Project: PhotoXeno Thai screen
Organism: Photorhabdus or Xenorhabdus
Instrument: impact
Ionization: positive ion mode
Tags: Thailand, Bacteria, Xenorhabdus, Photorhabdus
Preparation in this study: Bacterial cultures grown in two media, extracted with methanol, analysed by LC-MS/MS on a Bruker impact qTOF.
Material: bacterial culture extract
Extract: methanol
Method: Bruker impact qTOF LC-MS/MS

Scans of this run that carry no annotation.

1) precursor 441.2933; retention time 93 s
Ion m/z, Abund (%)
309.0852, 100
441.2964, 39
377.0752, 11
162.0499, 11
158.9629, 10
310.0899, 6
291.0718, 6
226.9522, 5
236.0347, 4
234.0698, 4
315.1547, 4
372.1106, 4
113.0183, 3
175.0341, 3

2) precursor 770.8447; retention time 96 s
Ion m/z, Abund (%)
226.9515, 100
430.9125, 35
365.1053, 29
309.0810, 27
377.0705, 24
158.9642, 24
502.9693, 23
362.9256, 23
299.0077, 20
434.9815, 17
470.0801, 12
597.1876, 12
249.0638, 12
595.1802, 12
623.2104, 12
360.0463, 11
403.0142, 11
414.0731, 11
366.9917, 11
411.1162, 11
377.2020, 10
276.0619, 10
385.0412, 10
566.8840, 10
403.1337, 10
265.1200, 9
435.1542, 9
435.1790, 9

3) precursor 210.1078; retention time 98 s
Ion m/z, Abund (%)
133.0644, 100
132.0800, 55
150.0907, 55
105.0686, 49
129.0697, 39
115.0538, 22
128.0614, 17
117.0563, 16
207.1120, 15
107.0488, 15
147.0918, 13
131.0488, 13
120.0802, 12
134.0678, 11
151.1217, 10
103.0531, 8
116.0577, 6
155.0590, 6
148.0970, 6
151.0974, 6
192.1012, 5
132.1023, 5
136.1001, 5
154.0729, 4
149.1053, 4
174.0908, 4
138.1270, 4
208.1177, 4

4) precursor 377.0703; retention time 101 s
Ion m/z, Abund (%)
136.0611, 100
164.9953, 64
303.0982, 36
234.0719, 23
123.0548, 14
233.1238, 14
102.1256, 13
298.0932, 13
175.0314, 12
98.1186, 12
101.0015, 11
166.9906, 11
217.1065, 11
227.1226, 11
120.0770, 11
310.1552, 11
309.0812, 11
149.0777, 10
163.0845, 10
121.0749, 10
231.1074, 10
254.0762, 9
243.0190, 9
299.1377, 9
96.0429, 8
202.1052, 8
210.1119, 8
227.0801, 8

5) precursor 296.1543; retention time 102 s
Ion m/z, Abund (%)
136.0614, 100
296.1580, 52
252.1319, 13
278.1484, 7
119.0333, 4
137.0635, 4
103.0206, 3

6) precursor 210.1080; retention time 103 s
Ion m/z, Abund (%)
133.0643, 100
132.0799, 68
150.0911, 58
105.0691, 49
129.0692, 38
115.0534, 23
128.0613, 21
103.0532, 16
117.0562, 14
120.0799, 12
134.0680, 10
151.0935, 8
174.0926, 6
155.0602, 5
145.0657, 5
106.0716, 4
98.0579, 4
151.1211, 3
130.0696, 3
192.1021, 3

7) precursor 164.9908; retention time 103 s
Ion m/z, Abund (%)
121.0753, 100
103.0523, 54
107.0594, 41
135.0912, 36
163.1207, 35
95.0587, 30
120.0784, 25
108.0832, 23
149.1063, 21
136.0977, 20
132.0667, 15
105.0454, 12
140.1046, 12
115.0540, 12
119.0605, 12
123.0902, 12
96.0682, 11
106.0492, 11
107.0727, 11
122.0780, 11
102.9308, 11
108.0661, 10
148.1084, 10
115.0059, 10
133.0732, 9
121.1094, 9
151.0874, 9
139.0853, 9

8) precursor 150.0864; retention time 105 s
Ion m/z, Abund (%)
103.0526, 100
131.0486, 28
105.0429, 18
117.0571, 18
135.0905, 16
104.0567, 14
109.0723, 13
146.0605, 12
102.0464, 12
122.0821, 11
95.0496, 10
121.0758, 9
124.0946, 9
135.0263, 9
115.0516, 8
110.0833, 8
133.0830, 7
134.0705, 7
147.0923, 5
132.0804, 5
128.0591, 5
120.0801, 5
150.0878, 5
108.0398, 4
127.0526, 4
130.0627, 4
124.0765, 4
104.8946, 4

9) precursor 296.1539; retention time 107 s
Ion m/z, Abund (%)
296.1578, 100
252.1319, 21
278.1474, 10
136.0612, 6
153.0996, 3
251.1375, 3
253.1337, 2
122.0195, 2
220.0884, 2
234.1209, 2
102.9283, 2
261.1239, 2
279.1411, 2
175.0852, 1
104.0524, 1
207.1099, 1
119.9326, 1
233.1277, 1
177.1024, 1
103.0204, 1
180.9413, 1
133.0320, 1
133.0768, 1
110.0704, 1
207.0777, 1
163.0844, 1
193.0985, 1
205.0963, 1

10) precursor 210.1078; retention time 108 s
Ion m/z, Abund (%)
133.0643, 100
132.0802, 70
150.0909, 68
105.0687, 46
129.0691, 32
115.0531, 21
128.0612, 14
120.0804, 12
117.0557, 12
151.1224, 12
103.0536, 10
134.0670, 7
151.0925, 7
98.0590, 5
131.0479, 5
174.0912, 5
130.0721, 5
155.0585, 4
146.0971, 4
192.1000, 4
107.0485, 3
145.0646, 3
136.0985, 3
116.0558, 3

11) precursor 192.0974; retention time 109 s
Ion m/z, Abund (%)
144.0440, 100
116.0486, 61
98.0586, 43
162.0552, 28
163.0865, 25
164.1075, 21
154.0730, 14
130.0643, 11
117.0530, 10
132.0793, 10
137.0687, 9
133.0329, 9
104.0525, 9
115.0541, 9
103.0540, 8
145.0466, 8
147.0902, 8
105.0704, 7
100.0738, 7
165.1103, 7
122.0610, 7
144.0654, 6
128.0475, 6
129.0687, 6
135.0912, 6
144.0771, 6
150.0921, 6
128.0651, 6

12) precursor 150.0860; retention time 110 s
Ion m/z, Abund (%)
103.0528, 100
123.0911, 37
121.0743, 37
135.0908, 25
95.0484, 15
104.0564, 14
135.0294, 12
117.0700, 11
109.0371, 10
119.0573, 10
95.0824, 10
124.1002, 10
117.0552, 9
122.0831, 9
131.0507, 9
110.0473, 8
107.0466, 8
103.0782, 8
145.0760, 7
110.0361, 7
102.9295, 6
95.0671, 6
132.0787, 6
97.0695, 5
123.0523, 5
102.0484, 4
100.9348, 4
105.0428, 4

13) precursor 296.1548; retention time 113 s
Ion m/z, Abund (%)
296.1577, 100
252.1313, 21
278.1473, 12
279.1353, 9
220.0889, 8
192.0924, 5
104.0515, 4
153.0990, 4
180.9433, 4
103.0204, 3
253.1345, 3
251.1357, 3
175.0863, 3
119.9315, 3
260.1413, 3
234.1198, 3
134.9556, 3
221.0901, 3
102.9293, 3
235.1095, 3
205.0985, 3
203.0845, 2
243.1119, 2
261.1242, 2
160.9356, 2
101.9210, 2
105.0315, 2
122.0208, 2

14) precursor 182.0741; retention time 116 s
Ion m/z, Abund (%)
115.0525, 100
134.0966, 99
117.0682, 89
101.0023, 70
135.0908, 64
163.1255, 62
121.0764, 53
97.9671, 43
135.0541, 39
123.0894, 33
107.0587, 32
109.0740, 30
138.1094, 30
121.0403, 28
108.9883, 26
108.0449, 25
103.0528, 25
116.0564, 23
168.0039, 20
161.1075, 19
106.0672, 19
127.9798, 18
157.0287, 18
97.0365, 18
118.0561, 18
122.0598, 18
166.0538, 18
99.0686, 17

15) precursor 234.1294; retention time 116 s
Ion m/z, Abund (%)
171.1495, 100
143.1183, 50
109.0640, 43
101.0696, 39
98.0220, 27
138.0895, 25
99.0012, 15
172.1523, 14
126.0908, 12
142.9920, 12
146.0599, 12
103.0531, 10
95.9639, 10
220.0847, 9
198.1152, 9
118.9240, 9
191.0837, 9
95.0586, 9
202.0757, 8
100.0193, 8
161.0004, 8
96.0427, 8
165.0701, 8
114.0892, 8
158.9788, 8
190.0759, 8
146.0948, 7
122.0601, 7

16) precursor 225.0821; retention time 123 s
Ion m/z, Abund (%)
161.0711, 100
133.0755, 89
119.0595, 27
207.0760, 24
118.0521, 22
179.0808, 22
162.0739, 13
132.0664, 13
134.0810, 9
131.0599, 9
106.0641, 8
208.0812, 4
210.0771, 3

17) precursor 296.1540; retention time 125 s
Ion m/z, Abund (%)
296.1582, 100
252.1315, 22
278.1476, 10
279.1347, 9
220.0882, 6
175.0862, 6
234.1208, 4
202.0849, 4
260.1396, 4
153.0996, 3
156.0801, 3
261.1225, 3
253.1357, 3
191.0825, 3
243.1126, 3
203.0872, 3
112.0070, 2
235.1082, 2
135.0520, 2
192.0940, 2
107.0586, 2
122.0205, 2
134.0948, 2
215.1178, 2
223.1076, 2
261.1427, 2
233.1287, 2
163.0867, 2

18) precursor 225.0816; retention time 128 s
Ion m/z, Abund (%)
161.0708, 100
133.0753, 91
207.0766, 31
119.0593, 26
118.0522, 24
179.0819, 18
162.0748, 15
131.0594, 14
132.0678, 12
134.0799, 11
106.0641, 5
210.0765, 4
135.0901, 4
208.0803, 3

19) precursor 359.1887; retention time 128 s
Ion m/z, Abund (%)
185.0920, 100
137.0702, 39
220.0878, 32
129.1010, 31
96.0431, 30
359.1917, 16
167.0814, 13
107.0599, 12
126.0550, 12
254.1114, 11
236.1048, 11
125.0711, 11
149.0687, 11
186.0961, 10
108.0421, 10
127.0573, 10
98.0592, 9
192.0944, 9
144.0798, 7
206.0930, 6
131.0475, 6
114.0909, 6
198.0880, 6
236.1257, 6
205.1001, 5
221.0966, 5
123.0538, 5
151.0517, 5

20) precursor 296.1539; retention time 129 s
Ion m/z, Abund (%)
296.1576, 100
202.0861, 58
252.1333, 34
156.0801, 29
146.0597, 22
279.1337, 20
129.0691, 18
117.0560, 14
278.1487, 13
158.0962, 11
260.1385, 10
118.0646, 10
146.0955, 9
153.0993, 9
261.1244, 9
175.0871, 9
220.0883, 9
184.0755, 8
143.0730, 8
144.0801, 7
203.0878, 7
235.1087, 7
130.0645, 7
192.0932, 6
173.1078, 6
215.1174, 6
157.0868, 5
132.0796, 5

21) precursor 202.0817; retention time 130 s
Ion m/z, Abund (%)
117.0564, 100
118.0639, 62
129.0688, 55
156.0804, 53
128.0612, 40
130.0647, 34
143.0724, 32
146.0598, 17
115.0536, 16
157.0869, 15
158.0966, 12
132.0802, 9
142.0643, 9
184.0751, 8
155.0692, 8
154.0652, 8
144.0762, 5
131.0690, 5
132.0444, 5
103.0532, 4
119.0669, 4
141.0563, 3
127.0530, 3

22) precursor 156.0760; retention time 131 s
Ion m/z, Abund (%)
128.0614, 100
143.0722, 64
117.0567, 60
130.0652, 41
129.0687, 36
115.0538, 26
127.0527, 26
154.0639, 25
103.0529, 16
116.0599, 10
141.0575, 10
142.0647, 8
140.0515, 7
131.0676, 6
144.0741, 6
102.0442, 5
116.9753, 5
146.0716, 4
118.0590, 4
101.0371, 4
114.1292, 4
129.0454, 4
95.0835, 3
114.9530, 3
130.0991, 3
118.0723, 3
135.0896, 3

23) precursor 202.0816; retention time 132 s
Ion m/z, Abund (%)
117.0565, 100
118.0638, 73
156.0803, 71
129.0690, 67
130.0650, 43
128.0613, 40
143.0723, 37
146.0597, 25
115.0534, 20
132.0800, 17
157.0866, 16
158.0959, 14
142.0646, 11
184.0756, 11
154.0647, 10
155.0623, 7
119.0673, 7
132.0440, 5
131.0688, 4
127.0535, 4
144.0756, 4
103.0529, 3
141.0562, 3
116.0570, 3

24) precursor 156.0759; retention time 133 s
Ion m/z, Abund (%)
128.0614, 100
143.0723, 63
117.0567, 62
129.0685, 54
130.0650, 41
115.0540, 35
154.0654, 34
127.0532, 21
142.0639, 17
116.0593, 9
144.0759, 9
105.0425, 8
103.0527, 7
118.0613, 6
126.0456, 5
102.0448, 4
140.0498, 4
141.0567, 4
131.0676, 4
101.0381, 3

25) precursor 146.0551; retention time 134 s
Ion m/z, Abund (%)
118.0643, 100
131.0725, 50
144.0792, 42
103.0534, 27
130.0647, 21
106.0638, 20
143.0727, 19
117.0567, 19
119.0670, 16
131.0492, 14
115.0543, 7
128.0481, 6
132.0751, 5
128.0600, 5

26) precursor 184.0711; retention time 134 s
Ion m/z, Abund (%)
128.0610, 100
129.0689, 65
156.0805, 63
154.0648, 41
166.0650, 39
115.0527, 35
117.0557, 21
139.0544, 21
155.0621, 19
142.0647, 16
97.9682, 14
157.0647, 11
130.0664, 11
127.0519, 9
158.0685, 8
126.9654, 7
103.0533, 7
157.0817, 7
116.0495, 7
128.9373, 6
170.0584, 6
140.0532, 5
145.0642, 5
118.0605, 5
120.0800, 5
118.9411, 5
167.0713, 5
134.0972, 4

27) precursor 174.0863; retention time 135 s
Ion m/z, Abund (%)
117.0565, 100
132.0806, 64
130.0645, 55
128.0605, 21
115.0532, 18
128.0502, 18
131.0717, 17
129.0687, 14
118.0636, 13
132.0431, 12
156.0796, 9
155.0608, 9
158.0833, 9
103.0532, 9
144.0791, 8
105.0684, 8
133.0837, 7
127.0549, 6
101.0008, 6
146.0604, 5
102.0438, 4
129.0481, 4
119.0658, 3
104.0485, 3
128.0008, 3
98.0958, 3
146.0959, 3

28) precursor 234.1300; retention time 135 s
Ion m/z, Abund (%)
171.1497, 100
109.0636, 81
98.0226, 77
143.1175, 51
144.0787, 46
138.0913, 46
99.0786, 39
154.1229, 37
132.0421, 27
156.1398, 26
198.1129, 24
127.0731, 23
160.0754, 22
220.0844, 19
110.0673, 18
130.0532, 18
130.0671, 18
120.0801, 17
104.0481, 16
171.0918, 15
132.0804, 15
126.0902, 14
130.0324, 14
158.0976, 14
117.0902, 13
146.0610, 13
99.0664, 13
114.0891, 13

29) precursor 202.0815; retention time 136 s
Ion m/z, Abund (%)
117.0564, 100
118.0640, 71
156.0803, 70
129.0690, 58
130.0651, 37
128.0612, 36
143.0725, 34
146.0596, 24
157.0867, 16
115.0534, 15
132.0802, 14
158.0963, 12
142.0646, 12
154.0647, 10
184.0757, 10
119.0672, 6
132.0440, 5
131.0686, 5
144.0757, 4
127.0534, 4
103.0529, 3
116.0598, 3
155.0654, 3

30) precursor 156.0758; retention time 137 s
Ion m/z, Abund (%)
128.0616, 100
143.0722, 81
129.0687, 58
117.0566, 56
115.0531, 36
130.0653, 35
154.0650, 33
127.0537, 21
142.0646, 13
116.0607, 12
103.0529, 11
102.0451, 9
141.0560, 7
144.0763, 6
131.0683, 5
118.0632, 5
126.0444, 5
114.0456, 5
129.0445, 4

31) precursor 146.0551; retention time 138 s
Ion m/z, Abund (%)
130.0642, 100
117.0564, 86
131.0712, 71
118.0640, 68
115.0532, 44
106.0639, 39
103.0531, 32
144.0793, 17
143.0722, 16
128.0617, 13
142.0645, 8
105.0450, 7
132.0758, 6
119.0682, 5
127.0530, 5
102.0450, 5
141.0600, 4
131.0506, 4
101.0367, 4
107.0665, 4
114.0449, 4
116.0489, 3
129.0715, 3

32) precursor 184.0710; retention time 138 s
Ion m/z, Abund (%)
128.0615, 100
129.0691, 81
156.0801, 59
115.0535, 54
166.0641, 41
117.0568, 30
154.0644, 26
139.0539, 23
155.0593, 23
97.9664, 19
141.0572, 18
155.0703, 17
127.0563, 16
142.0643, 15
130.0661, 14
170.0610, 11
140.0535, 8
118.9417, 8
157.0657, 7
167.0738, 7
113.9619, 7
128.9387, 7
116.0498, 7
131.0702, 6
106.0646, 6
127.0905, 6
141.0987, 5
143.0685, 5

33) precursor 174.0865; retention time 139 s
Ion m/z, Abund (%)
132.0803, 100
117.0568, 94
130.0641, 61
128.0607, 27
118.0617, 26
115.0540, 24
156.0802, 21
158.0843, 21
101.0018, 18
129.0677, 16
132.0456, 14
104.0497, 13
131.0717, 13
105.0695, 12
146.0597, 11
144.0807, 10
129.0490, 9
133.0846, 7
103.0542, 7
146.0940, 7
111.9853, 6
142.0654, 6
143.0604, 4
155.0656, 4
127.0539, 4
143.0738, 4
157.0839, 3

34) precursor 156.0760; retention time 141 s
Ion m/z, Abund (%)
128.0614, 100
143.0722, 85
117.0567, 64
130.0649, 56
129.0685, 52
115.0531, 33
154.0642, 31
127.0540, 22
142.0645, 13
118.0616, 11
103.0525, 10
116.0600, 10
144.0762, 10
131.0690, 8
141.0567, 5
114.0454, 5
105.0433, 4
102.0468, 4
126.0454, 4
145.0641, 4
140.0501, 3

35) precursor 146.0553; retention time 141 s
Ion m/z, Abund (%)
118.0644, 100
131.0721, 58
144.0800, 37
130.0638, 26
103.0528, 25
117.0563, 23
131.0487, 23
143.0724, 18
106.0642, 12
115.0531, 10
119.0674, 9
128.0593, 6
142.0645, 5
132.0743, 5
132.0511, 4
129.0700, 4

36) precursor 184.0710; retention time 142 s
Ion m/z, Abund (%)
128.0612, 100
129.0689, 88
166.0654, 48
156.0807, 46
115.0535, 38
154.0648, 37
97.9674, 34
155.0595, 31
117.0555, 27
127.0534, 25
139.0544, 23
100.9316, 17
157.0644, 16
141.0565, 15
142.0639, 15
130.0690, 13
118.9434, 12
140.0494, 11
167.0713, 9
135.0916, 9
144.0429, 8
157.0820, 8
116.0545, 7
128.9388, 7
143.0665, 6
122.0602, 6
103.0522, 6
129.0416, 5

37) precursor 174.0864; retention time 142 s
Ion m/z, Abund (%)
132.0804, 100
117.0566, 90
130.0654, 57
132.0435, 36
129.0681, 35
128.0612, 33
115.0538, 30
131.0716, 16
118.0638, 15
103.0541, 14
104.0491, 14
156.0787, 14
133.0831, 11
155.0605, 10
146.0598, 10
174.0887, 9
95.0591, 7
101.0017, 6
111.9867, 6
127.0524, 5
133.0452, 5
144.0806, 5
129.0442, 5
109.0735, 5
105.0696, 5
116.0512, 5
146.0955, 5
106.0640, 4

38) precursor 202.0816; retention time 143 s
Ion m/z, Abund (%)
117.0565, 100
118.0639, 69
156.0804, 66
129.0691, 61
130.0650, 40
128.0614, 40
143.0724, 33
146.0595, 23
115.0536, 18
157.0867, 16
132.0801, 14
142.0647, 12
158.0958, 12
154.0649, 9
184.0758, 8
155.0635, 6
119.0674, 6
132.0438, 5
131.0690, 5
144.0762, 4
103.0531, 4
127.0537, 4
116.0593, 3

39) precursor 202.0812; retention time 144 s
Ion m/z, Abund (%)
117.0565, 100
118.0640, 73
156.0803, 71
129.0690, 63
130.0649, 41
143.0723, 36
128.0612, 35
146.0596, 25
115.0533, 17
157.0866, 16
132.0799, 15
158.0963, 13
142.0645, 11
184.0756, 10
154.0648, 10
119.0672, 7
132.0439, 6
131.0683, 4
127.0530, 4
144.0759, 4
103.0530, 4
116.0590, 3
155.0662, 3

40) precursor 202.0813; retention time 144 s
Ion m/z, Abund (%)
117.0565, 100
118.0640, 72
156.0801, 65
129.0690, 58
130.0650, 40
128.0613, 35
143.0723, 32
146.0595, 23
115.0533, 18
157.0865, 16
132.0802, 13
158.0960, 13
142.0646, 12
184.0756, 9
154.0646, 9
119.0674, 7
132.0436, 6
131.0689, 5
155.0651, 4
144.0760, 4
116.0592, 4
127.0537, 3
103.0532, 3

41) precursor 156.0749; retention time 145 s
Ion m/z, Abund (%)
128.0612, 100
143.0724, 100
117.0564, 74
129.0685, 71
130.0644, 53
154.0644, 40
115.0537, 32
127.0534, 25
103.0526, 13
144.0755, 12
142.0642, 12
116.0596, 9
118.0630, 9
102.0459, 8
131.0677, 6
129.0481, 5
145.0640, 5
105.0450, 4
141.0587, 4
104.0485, 4
140.0484, 3
116.9773, 3

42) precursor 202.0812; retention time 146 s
Ion m/z, Abund (%)
117.0565, 100
118.0639, 68
156.0803, 64
129.0691, 59
128.0612, 41
130.0650, 39
143.0724, 34
146.0596, 20
115.0533, 17
157.0867, 14
132.0801, 13
158.0961, 12
142.0645, 12
154.0649, 9
184.0760, 8
119.0676, 6
132.0439, 6
131.0686, 5
127.0534, 4
155.0673, 4
103.0532, 4
144.0756, 4
116.0598, 3

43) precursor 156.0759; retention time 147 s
Ion m/z, Abund (%)
128.0613, 100
143.0723, 86
117.0566, 64
129.0689, 60
130.0644, 52
156.0797, 43
154.0643, 28
115.0531, 27
127.0535, 21
142.0646, 14
116.0606, 9
144.0759, 8
141.0567, 7
131.0688, 7
102.0459, 6
118.0633, 6
103.0527, 6
105.0440, 4

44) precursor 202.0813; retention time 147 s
Ion m/z, Abund (%)
117.0565, 100
118.0640, 72
156.0803, 65
129.0689, 59
130.0650, 41
128.0612, 39
143.0725, 33
146.0596, 21
157.0867, 16
115.0532, 16
132.0802, 14
142.0644, 12
158.0957, 12
154.0649, 10
184.0755, 8
119.0672, 7
155.0638, 6
132.0438, 6
131.0685, 4
127.0536, 4
144.0758, 4
103.0530, 4

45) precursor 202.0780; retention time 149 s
Ion m/z, Abund (%)
117.0565, 100
118.0639, 75
156.0802, 68
129.0690, 60
130.0649, 41
128.0612, 38
143.0723, 35
146.0596, 25
157.0866, 16
115.0534, 15
132.0802, 15
158.0962, 14
142.0646, 12
154.0643, 10
184.0758, 10
119.0674, 7
155.0631, 7
132.0440, 6
127.0536, 4
116.0585, 4
103.0531, 4
131.0687, 4
144.0758, 4
147.0627, 3

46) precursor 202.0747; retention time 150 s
Ion m/z, Abund (%)
117.0564, 100
118.0640, 68
156.0803, 65
129.0690, 57
130.0649, 38
128.0612, 38
143.0722, 37
146.0595, 23
157.0868, 17
115.0534, 16
132.0801, 14
158.0959, 13
142.0647, 10
184.0755, 9
154.0650, 9
132.0434, 6
119.0671, 6
131.0685, 4
155.0665, 4
127.0536, 4
144.0759, 4

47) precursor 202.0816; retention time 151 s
Ion m/z, Abund (%)
117.0566, 100
118.0639, 68
156.0804, 68
129.0691, 62
130.0650, 38
128.0613, 36
143.0724, 34
146.0595, 25
115.0535, 16
157.0866, 15
158.0958, 13
132.0801, 12
142.0645, 11
154.0647, 10
184.0756, 10
155.0634, 6
119.0674, 6
132.0439, 5
131.0685, 5
144.0757, 4
127.0535, 4
116.0598, 3
103.0533, 3

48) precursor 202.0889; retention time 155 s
Ion m/z, Abund (%)
117.0565, 100
118.0640, 68
156.0803, 66
129.0691, 62
130.0650, 39
128.0612, 38
143.0722, 35
146.0595, 23
157.0869, 17
115.0535, 15
132.0801, 14
142.0644, 12
158.0960, 12
154.0646, 10
184.0757, 9
155.0631, 7
119.0674, 7
132.0439, 6
127.0535, 5
131.0686, 4
144.0755, 4
103.0532, 4
116.0593, 3

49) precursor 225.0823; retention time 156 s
Ion m/z, Abund (%)
161.0709, 100
133.0755, 83
207.0765, 36
118.0518, 26
119.0598, 24
179.0813, 21
132.0687, 11
162.0751, 11
134.0807, 10
131.0604, 9
106.0643, 6
158.0882, 5
208.0782, 4
117.0562, 4
130.0701, 3
148.0658, 3

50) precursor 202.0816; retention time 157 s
Ion m/z, Abund (%)
117.0565, 100
118.0640, 67
156.0802, 66
129.0690, 60
130.0648, 38
128.0611, 37
143.0722, 32
146.0594, 21
115.0533, 17
157.0866, 15
158.0959, 13
132.0801, 12
142.0646, 11
154.0646, 10
184.0756, 9
119.0672, 6
132.0436, 5
127.0534, 4
131.0689, 4
155.0652, 4
144.0758, 4
116.0594, 3

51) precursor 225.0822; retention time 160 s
Ion m/z, Abund (%)
133.0754, 100
161.0711, 98
207.0766, 28
119.0611, 27
118.0530, 24
179.0811, 18
162.0754, 13
132.0692, 11
131.0603, 11
158.0879, 8
134.0799, 7
117.0572, 6
106.0644, 6
148.0656, 5
156.0808, 5
120.0691, 5
130.0697, 5
129.0681, 5
145.0797, 4
157.0847, 4
204.0909, 3
208.0788, 3
180.0846, 3
